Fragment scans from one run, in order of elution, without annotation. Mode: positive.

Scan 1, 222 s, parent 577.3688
89.0573  42% | 133.0853  100% | 177.1116  28% | 193.0502  59% | 210.1186  22% | 221.1379  22% | 232.1289  13% | 237.0745  16% | 254.1460  20% | 563.2674  16% | 568.8559  29% | 571.3321  37% | 571.8331  34% | 577.3746  22%.

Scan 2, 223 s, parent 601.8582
89.0596  76% | 133.0846  96% | 177.1124  36% | 221.1337  18% | 232.1284  31% | 320.1841  19% | 590.8723  35% | 591.3749  29% | 593.3479  59% | 593.8457  37% | 594.3461  21% | 599.3844  39% | 599.8804  18% | 601.8550  100%.

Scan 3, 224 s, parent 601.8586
89.0594  57% | 124.0824  18% | 133.0849  100% | 144.0755  12% | 177.1137  35% | 199.1236  17% | 210.1180  12% | 232.1331  13% | 243.1497  21% | 265.1672  19% | 590.8619  22% | 593.3440  32% | 593.8440  19% | 601.8591  45%.

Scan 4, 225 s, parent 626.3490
89.0609  13% | 133.0858  8% | 166.0912  6% | 193.0482  20% | 247.9344  6% | 541.0095  6% | 607.2984  6% | 622.0302  6% | 623.0336  100% | 623.8732  21% | 624.0352  24% | 624.3273  7% | 624.3723  12% | 626.3511  55%.

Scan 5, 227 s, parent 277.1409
130.0980  5% | 158.0644  6% | 176.9697  5% | 186.1812  14% | 197.0216  6% | 200.1977  5% | 219.1328  5% | 230.2030  5% | 234.1551  6% | 234.9022  7% | 247.0823  5% | 253.9900  5% | 259.0892  7% | 277.1408  100%.

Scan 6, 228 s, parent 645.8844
89.0584  49% | 133.0848  69% | 177.1147  42% | 210.1182  18% | 221.1382  13% | 232.1268  15% | 276.1519  15% | 634.8969  20% | 637.3702  44% | 637.8773  22% | 643.4062  53% | 643.9198  21% | 644.0133  16% | 645.8812  100%.

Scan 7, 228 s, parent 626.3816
80.0554  5% | 89.0596  12% | 133.0847  20% | 155.0989  8% | 177.1139  5% | 199.1272  5% | 221.1361  6% | 247.9330  6% | 265.1603  8% | 541.0115  6% | 622.0278  9% | 623.0328  100% | 624.0340  25% | 624.3721  7%.

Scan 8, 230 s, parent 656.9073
89.0580  47% | 90.0628  15% | 113.0588  12% | 124.0797  29% | 131.0676  16% | 133.0847  100% | 175.0974  13% | 177.1143  42% | 221.1353  29% | 243.1521  21% | 265.1639  27% | 276.1581  12% | 653.8784  16% | 655.3585  46%.

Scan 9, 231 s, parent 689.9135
89.0598  66% | 102.0650  17% | 124.0791  27% | 133.0864  100% | 146.0944  24% | 155.0983  28% | 177.1125  86% | 221.1361  33% | 222.1435  18% | 678.9170  29% | 681.4035  36% | 687.4317  72% | 687.9333  57% | 689.9155  44%.

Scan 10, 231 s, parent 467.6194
80.0540  31% | 89.0596  98% | 102.0669  33% | 124.0788  17% | 133.0852  100% | 144.0771  31% | 146.0935  18% | 155.0997  27% | 166.0905  29% | 177.1123  84% | 178.1075  18% | 221.1384  41% | 243.1530  15% | 254.1472  14%.

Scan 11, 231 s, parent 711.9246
89.0580  28% | 133.0840  12% | 177.1141  12% | 193.0477  14% | 221.1395  22% | 237.0757  11% | 695.3501  18% | 700.9320  19% | 703.4158  12% | 703.9103  15% | 709.4543  59% | 709.9546  19% | 710.3746  11% | 711.9283  100%.

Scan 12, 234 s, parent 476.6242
80.0530  26% | 89.0596  100% | 124.0805  23% | 131.0686  12% | 133.0849  52% | 146.0936  16% | 155.1002  29% | 164.1055  10% | 177.1141  27% | 188.1047  11% | 199.1361  9% | 201.1171  10% | 221.1426  11% | 345.0640  10%.

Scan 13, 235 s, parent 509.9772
89.0584  100% | 102.0675  30% | 124.0798  13% | 133.0866  67% | 144.0768  18% | 155.0989  16% | 166.0912  31% | 177.1104  56% | 178.1206  12% | 199.1209  28% | 210.1146  19% | 221.1353  17% | 232.1304  22% | 413.7654  12%.

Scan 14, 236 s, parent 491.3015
80.0523  11% | 89.0599  100% | 102.0649  31% | 124.0810  38% | 133.0849  82% | 144.0751  17% | 155.0971  26% | 175.0953  13% | 177.1102  58% | 199.1264  15% | 228.1458  11% | 242.9829  11% | 265.1667  23% | 489.2316  11%.

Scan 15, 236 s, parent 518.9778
80.0544  14% | 89.0594  70% | 124.0824  24% | 133.0852  100% | 134.0903  23% | 144.0773  45% | 155.0983  29% | 166.0910  42% | 177.1131  72% | 178.1137  11% | 210.1131  13% | 221.1387  43% | 254.1472  13% | 331.1662  12%.

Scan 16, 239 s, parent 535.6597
87.0426  13% | 89.0598  95% | 90.0635  16% | 102.0682  12% | 124.0800  40% | 133.0847  100% | 146.0936  24% | 155.0979  44% | 164.1044  15% | 177.1111  100% | 190.1164  11% | 199.1246  41% | 221.1371  29% | 232.1324  13%.

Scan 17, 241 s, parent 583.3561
89.0586  81% | 124.0788  42% | 133.0853  100% | 144.0762  48% | 146.0924  43% | 155.0977  25% | 166.0920  27% | 177.1107  90% | 188.1041  48% | 199.1259  18% | 215.1302  17% | 221.1372  48% | 243.1473  22% | 298.1640  16%.

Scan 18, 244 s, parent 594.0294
87.0454  14% | 89.0597  100% | 102.0688  13% | 124.0817  33% | 133.0850  46% | 146.0911  19% | 155.0995  19% | 166.0904  20% | 177.1109  79% | 190.1185  16% | 199.1245  34% | 221.1397  40% | 265.1626  11% | 464.3599  11%.

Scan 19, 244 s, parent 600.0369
87.0431  19% | 89.0607  100% | 124.0820  21% | 133.0869  46% | 144.0768  41% | 155.0972  23% | 166.0899  34% | 177.1107  49% | 188.1069  24% | 199.1247  16% | 210.1154  18% | 221.1368  18% | 254.1422  16% | 265.1714  15%.

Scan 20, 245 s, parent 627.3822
87.0447  17% | 89.0578  46% | 133.0849  74% | 155.1002  20% | 177.1134  17% | 232.1281  13% | 265.1632  12% | 542.0156  12% | 621.6850  11% | 622.0352  18% | 622.3854  14% | 623.0387  15% | 624.0342  100% | 625.0384  14%.

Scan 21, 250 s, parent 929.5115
207.1716  32% | 279.1065  32% | 421.3470  37% | 439.3036  20% | 439.3555  79% | 457.3647  100% | 615.3894  36% | 621.4426  44% | 622.4442  23% | 633.4035  33% | 634.3984  24% | 651.4063  23% | 652.4096  21% | 783.4422  20%.

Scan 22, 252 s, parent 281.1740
87.0395  5% | 89.0577  5% | 114.0534  14% | 127.0752  8% | 149.0185  5% | 163.0689  7% | 197.0240  5% | 204.0823  5% | 212.9414  5% | 217.0889  5% | 225.1526  6% | 233.9861  7% | 279.1549  5% | 281.1705  100%.

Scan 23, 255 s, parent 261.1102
81.0682  93% | 105.0661  100% | 131.0664  100% | 172.9854  83% | 192.9289  72% | 192.9601  83% | 214.2207  90% | 238.9528  83%.

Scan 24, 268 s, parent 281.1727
129.0857  9% | 133.0869  9% | 164.1050  6% | 165.1180  6% | 175.8550  11% | 215.0197  8% | 222.1529  9% | 240.1625  6% | 244.0462  11% | 247.1747  11% | 247.2410  6% | 272.1147  8% | 279.1768  6% | 281.1715  100%.

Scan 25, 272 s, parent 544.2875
117.0942  7% | 133.0844  15% | 155.1011  9% | 162.0541  7% | 177.1184  6% | 199.1246  5% | 229.0429  6% | 233.0397  7% | 323.1967  5% | 343.1155  100% | 344.1171  15% | 377.2041  5% | 474.9489  5% | 525.3233  5%.

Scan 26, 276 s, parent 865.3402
87.0446  15% | 132.0750  10% | 208.0246  12% | 237.0747  9% | 283.1792  10% | 358.6849  8% | 397.2281  8% | 430.1289  8% | 430.6580  11% | 450.0457  8% | 669.0219  12% | 862.4105  8% | 862.4663  8% | 865.3348  100%.

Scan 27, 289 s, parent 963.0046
85.0290  16% | 129.0505  13% | 147.0631  17% | 331.0995  54% | 395.0497  10% | 423.3629  15% | 424.3617  11% | 445.1291  36% | 446.1385  10% | 489.1206  13% | 507.1331  100% | 508.1352  15% | 889.9792  12% | 963.0049  56%.

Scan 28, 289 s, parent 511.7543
163.1480  7% | 185.0097  5% | 219.0186  8% | 261.0290  6% | 279.0382  11% | 280.0609  5% | 335.0285  8% | 425.0963  10% | 481.0880  13% | 491.2402  12% | 491.7460  9% | 500.2477  100% | 500.7470  60% | 501.2480  13%.

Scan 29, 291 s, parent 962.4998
129.0542  13% | 331.1010  27% | 391.1233  7% | 415.1222  11% | 423.3649  7% | 427.1252  15% | 445.1310  25% | 446.1334  7% | 489.1226  7% | 507.1317  100% | 508.1355  23% | 525.1436  13% | 657.3877  7% | 962.4962  48%.

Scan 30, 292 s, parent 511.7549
124.9889  6% | 166.9995  5% | 237.0305  7% | 275.0067  6% | 279.0450  10% | 335.0276  11% | 425.0976  12% | 481.0867  5% | 491.2472  12% | 491.7579  10% | 500.2471  100% | 500.7449  36% | 501.2518  13% | 502.2484  6%.

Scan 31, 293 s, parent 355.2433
105.0679  6% | 135.1128  10% | 147.1198  9% | 173.1305  7% | 175.1506  6% | 189.1643  9% | 207.1739  7% | 248.0014  6% | 275.2025  12% | 343.8887  8% | 352.2066  7% | 353.0473  7% | 353.7299  7% | 355.2463  100%.

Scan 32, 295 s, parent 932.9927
129.0541  12% | 189.1629  6% | 301.0890  29% | 302.1007  7% | 362.0780  7% | 385.1142  11% | 415.1208  15% | 477.1202  100% | 478.1183  15% | 481.3513  7% | 495.1351  15% | 859.4609  6% | 859.9562  10% | 932.9924  33%.

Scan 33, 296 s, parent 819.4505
245.0625  2% | 269.0630  10% | 281.0650  4% | 299.0762  6% | 317.0980  2% | 333.0836  2% | 343.0654  5% | 361.0715  22% | 362.0896  3% | 379.0822  5% | 715.2795  2% | 816.9818  4% | 817.4085  3% | 819.4542  100%.

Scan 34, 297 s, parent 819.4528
229.1957  3% | 269.0691  5% | 273.0749  3% | 298.3500  3% | 299.0738  6% | 343.0632  6% | 361.0731  23% | 379.0830  3% | 692.3955  3% | 757.9891  3% | 785.2748  3% | 811.7657  3% | 817.7845  3% | 819.4550  100%.

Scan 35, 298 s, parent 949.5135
148.0692  16% | 203.1346  11% | 333.3262  12% | 379.0877  11% | 385.3385  13% | 389.2353  11% | 391.1183  17% | 445.1047  12% | 447.1267  12% | 507.1272  36% | 630.2750  11% | 689.5969  12% | 802.7977  13% | 949.5098  100%.

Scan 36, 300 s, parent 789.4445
169.0768  5% | 181.0112  6% | 208.0758  6% | 235.1123  7% | 273.1697  6% | 308.0155  5% | 313.0548  12% | 331.0655  30% | 411.2031  7% | 468.2275  7% | 487.2505  5% | 494.2191  5% | 512.7858  6% | 789.4407  100%.

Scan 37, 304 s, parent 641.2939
87.0450  8% | 103.0473  7% | 131.0866  7% | 227.1610  6% | 237.0652  7% | 341.2288  9% | 343.1302  100% | 344.1336  14% | 345.1297  12% | 355.1228  6% | 361.1486  7% | 543.3228  7% | 595.1041  6% | 617.0189  9%.

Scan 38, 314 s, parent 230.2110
105.0321  4% | 123.8558  6% | 148.0860  7% | 166.9129  4% | 170.9565  4% | 181.0908  7% | 184.2031  7% | 190.8898  6% | 202.2211  10% | 203.2170  4% | 212.1989  6% | 213.2038  6% | 230.2127  100%.

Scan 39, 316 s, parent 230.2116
79.0531  5% | 81.0705  6% | 107.0498  5% | 107.0886  8% | 135.1205  7% | 184.2101  6% | 189.1126  6% | 202.2172  34% | 203.2248  5% | 212.2416  4% | 213.2010  5% | 230.2131  100%.

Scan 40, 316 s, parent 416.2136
91.0413  3% | 91.0563  3% | 99.0434  2% | 110.0036  3% | 119.0845  100% | 120.0898  15% | 127.0359  3% | 129.0534  3% | 133.0638  4% | 135.0797  23% | 136.0822  5% | 137.0812  3% | 277.0029  3% | 281.1361  4%.

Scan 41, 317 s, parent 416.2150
93.0709  3% | 103.0477  4% | 119.0854  100% | 120.0895  11% | 129.0530  4% | 135.0813  15% | 276.9986  5% | 281.1400  4% | 355.1279  8% | 374.0436  4% | 391.1325  3% | 409.1616  5% | 412.1950  3% | 414.1634  3%.

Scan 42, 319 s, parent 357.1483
93.0731  8% | 122.0667  6% | 177.0232  7% | 183.1789  9% | 203.1113  6% | 211.0140  5% | 231.1354  8% | 247.1531  8% | 302.6879  9% | 315.1696  5% | 341.2547  8% | 355.2329  5% | 355.2709  7% | 357.1509  100%.

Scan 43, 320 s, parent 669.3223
89.0570  9% | 131.0692  7% | 240.2389  7% | 289.2505  7% | 343.1416  9% | 344.1328  8% | 357.1481  100% | 358.1539  29% | 359.1418  8% | 360.1530  15% | 399.1721  9% | 509.0858  7% | 538.7399  7% | 667.2464  8%.

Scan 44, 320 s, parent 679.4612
133.0880  3% | 257.1978  4% | 335.1634  7% | 337.1628  6% | 342.3172  4% | 357.1513  8% | 359.1530  4% | 365.2549  6% | 367.2245  5% | 389.2544  4% | 488.8398  5% | 621.2933  5% | 677.2842  5% | 679.4651  100%.

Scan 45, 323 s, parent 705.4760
93.0730  5% | 133.0986  9% | 149.1314  7% | 161.1347  9% | 174.0984  6% | 175.1528  5% | 181.1201  7% | 201.1622  12% | 339.2326  5% | 357.2778  100% | 358.2838  34% | 359.2778  6% | 547.2454  5% | 695.1934  5%.

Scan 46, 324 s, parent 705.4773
84.0542  4% | 161.1307  6% | 163.1284  4% | 195.1382  5% | 201.1657  7% | 221.1571  5% | 243.2139  6% | 339.2748  6% | 357.2790  100% | 358.2831  43% | 371.1647  8% | 375.2874  13% | 449.7091  4% | 534.6116  4%.

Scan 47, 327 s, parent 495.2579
148.1187  12% | 153.0719  11% | 167.1389  12% | 175.1475  28% | 257.1789  12% | 296.1875  13% | 303.0984  12% | 317.1771  20% | 415.2429  21% | 428.1404  12% | 435.2328  19% | 437.2171  29% | 471.1867  22% | 495.2592  100%.

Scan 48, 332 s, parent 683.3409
260.2080  10% | 340.3754  11% | 350.2018  8% | 357.1481  100% | 358.1526  22% | 371.1645  97% | 372.1604  10% | 375.1627  13% | 485.1251  14% | 596.3679  9% | 621.2865  10% | 670.1572  10% | 671.4225  10% | 680.4457  10%.

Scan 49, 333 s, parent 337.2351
132.0993  7% | 175.1083  5% | 225.0581  6% | 240.2938  5% | 248.1429  5% | 252.0769  8% | 262.0970  5% | 277.1714  5% | 335.2194  11% | 337.2364  100%.

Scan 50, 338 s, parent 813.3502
133.1016  12% | 155.0913  12% | 347.1686  12% | 389.1649  13% | 420.3935  14% | 513.2487  14% | 633.2880  22% | 693.3284  14% | 732.3778  15% | 753.3229  28% | 754.3361  16% | 810.3564  13% | 811.3817  30% | 813.3477  100%.

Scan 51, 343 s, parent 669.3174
85.1042  18% | 131.0860  14% | 133.0989  18% | 237.1494  10% | 427.2552  12% | 429.2347  27% | 547.2958  19% | 549.2764  17% | 607.3072  42% | 609.2906  20% | 644.7330  13% | 667.3309  78% | 667.7126  11% | 669.3096  100%.

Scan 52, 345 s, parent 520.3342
104.1050  16% | 123.1154  8% | 163.1160  8% | 184.0756  54% | 201.1557  8% | 397.1768  7% | 403.2442  10% | 413.1418  12% | 426.2314  8% | 433.2159  8% | 473.1270  8% | 473.1819  13% | 499.2073  15% | 520.3369  100%.

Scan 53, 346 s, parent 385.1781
94.9273  7% | 120.0701  10% | 135.1177  6% | 177.1359  6% | 187.0176  7% | 283.2567  9% | 301.1950  6% | 312.0529  6% | 332.8233  6% | 342.2223  7% | 368.3164  6% | 383.2071  6% | 383.3286  9% | 385.1786  100%.

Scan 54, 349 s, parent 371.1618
107.0822  5% | 119.0901  6% | 121.0992  5% | 157.0710  6% | 179.0701  6% | 186.9931  6% | 249.1314  9% | 284.1179  5% | 328.2013  12% | 330.9297  7% | 341.0642  5% | 346.2047  6% | 369.1445  8% | 371.1613  100%.

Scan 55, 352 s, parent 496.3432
124.9957  7% | 139.0702  7% | 143.0079  8% | 143.0889  8% | 184.0725  100% | 273.0653  6% | 375.2189  7% | 392.1213  7% | 419.1747  9% | 435.2356  11% | 442.2017  7% | 446.2954  9% | 489.1184  8% | 496.3368  26%.

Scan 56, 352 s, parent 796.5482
117.0922  3% | 133.0841  3% | 147.1033  3% | 251.1205  4% | 371.1651  4% | 373.2124  3% | 497.2861  4% | 625.3496  3% | 714.3361  4% | 745.4132  3% | 752.7700  4% | 792.5956  5% | 793.1447  3% | 796.5499  100%.

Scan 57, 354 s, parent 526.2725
107.0826  10% | 109.0997  13% | 161.1362  11% | 185.0316  10% | 199.1228  10% | 203.1783  29% | 286.1849  10% | 345.2058  27% | 405.2302  49% | 465.2466  100% | 466.2453  21% | 523.2960  34% | 524.2968  14% | 526.2709  93%.

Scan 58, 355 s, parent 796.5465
133.0843  6% | 177.1125  5% | 371.1623  3% | 385.1763  3% | 737.3841  3% | 775.3406  3% | 775.5202  3% | 775.5546  3% | 776.5463  4% | 792.5681  46% | 793.4753  4% | 793.5746  28% | 794.5716  11% | 796.5496  100%.

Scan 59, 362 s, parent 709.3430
133.0853  9% | 158.1102  10% | 175.1007  14% | 227.1782  12% | 259.1670  10% | 297.1227  9% | 385.1848  11% | 469.2494  12% | 589.2961  17% | 590.2996  9% | 627.4577  15% | 649.3143  27% | 707.3434  22% | 709.3433  100%.

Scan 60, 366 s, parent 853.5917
209.0644  3% | 305.2393  3% | 311.2795  4% | 348.9005  3% | 425.1609  3% | 486.2932  3% | 549.3008  3% | 613.2867  4% | 613.3327  3% | 788.3646  3% | 793.3701  5% | 794.4196  4% | 849.6355  6% | 853.5867  100%.

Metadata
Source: Homo sapiens
Mass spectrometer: maXis impact HD
Material: stool (fecal swab)
Extract: 90% ethanol-water
Method: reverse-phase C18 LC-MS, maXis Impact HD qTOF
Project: American Gut Phase 1 - Metabolomics
